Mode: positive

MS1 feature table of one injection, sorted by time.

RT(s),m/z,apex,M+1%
193,603.369,7.3e3,-
193,619.344,6.8e3,-
193,994.915,6.5e3,100
193,619.095,5.7e3,51
193,589.299,5.5e3,-
193,855.213,5.1e3,-
193,641.781,4.8e3,-
194,854.812,7.8e3,-
194,854.605,6.5e3,-
194,768.367,5.8e3,-
194,768.112,5.7e3,50
194,672.444,9.8e3,-
194,504.259,7.8e3,64
194,659.335,7.4e3,99
194,855.009,7.0e3,-
194,376.221,6.4e3,-
194,429.502,6.1e3,-
194,429.250,5.8e3,49
194,571.997,5.5e3,-
194,358.740,1.2e4,47
194,689.904,7.7e3,64
194,858.400,7.2e3,-
194,718.358,6.0e3,-
194,660.348,5.2e3,-
194,682.332,5.1e3,92
194,584.923,4.7e3,91
195,843.807,1.9e4,-
195,572.275,1.8e4,101
195,555.035,1.5e4,34
195,554.783,1.4e4,79
195,739.371,1.3e4,113
195,843.005,1.3e4,83
195,850.993,7.8e3,-
195,857.911,7.8e3,55
195,766.404,5.8e3,70
195,650.654,5.5e3,101
195,708.071,4.9e3,100
195,732.359,6.9e3,-
195,851.192,6.4e3,-
195,632.335,5.7e3,-
195,561.300,6.4e3,44
195,671.842,5.3e3,59
195,850.788,5.0e3,-
195,565.331,5.0e3,66
196,625.649,2.2e4,98
196,339.047,1.8e4,20
196,472.021,1.4e4,21
196,657.389,1.3e4,38
196,679.367,1.2e4,34
196,215.049,1.2e4,-
196,540.019,9.2e3,-
196,642.335,7.2e3,-
196,642.706,7.2e3,97
196,482.283,6.9e3,50
196,817.993,6.9e3,-
196,482.534,6.7e3,-
196,817.595,6.7e3,-
196,937.965,6.6e3,104
196,719.680,6.4e3,184
196,540.512,6.3e3,-
196,817.798,6.1e3,-
196,544.814,4.8e3,76
196,450.040,2.5e4,-
196,633.337,1.9e4,62
196,641.321,1.2e4,-
196,540.258,9.3e3,-
196,427.884,8.8e3,69
196,348.175,6.1e3,40
196,259.203,8.5e3,-
196,679.696,7.0e3,-
196,523.287,5.9e3,-
196,449.451,1.2e4,-
196,449.200,1.2e4,63
196,503.270,9.4e3,58
196,598.597,9.2e3,102
197,537.238,9.4e3,99
197,805.351,8.4e3,66
197,673.860,5.6e3,54
197,613.791,4.9e3,-
197,903.957,4.8e3,96
197,583.828,1.4e4,58
197,616.802,1.3e4,61
197,514.759,8.4e3,67
197,605.812,7.7e3,93
197,686.008,7.3e3,134
197,255.942,1.1e4,-
197,548.315,1.0e4,67
197,515.012,9.8e3,-
197,602.803,9.2e3,83
197,594.816,5.0e3,-
198,581.283,9.9e3,55
198,717.380,9.3e3,-
198,677.325,8.9e3,72
198,717.905,8.7e3,-
198,567.285,8.5e3,69
198,570.292,6.5e3,57
198,203.063,5.8e3,-
198,648.791,5.0e3,-
198,559.301,4.9e3,69
198,957.538,4.8e3,-
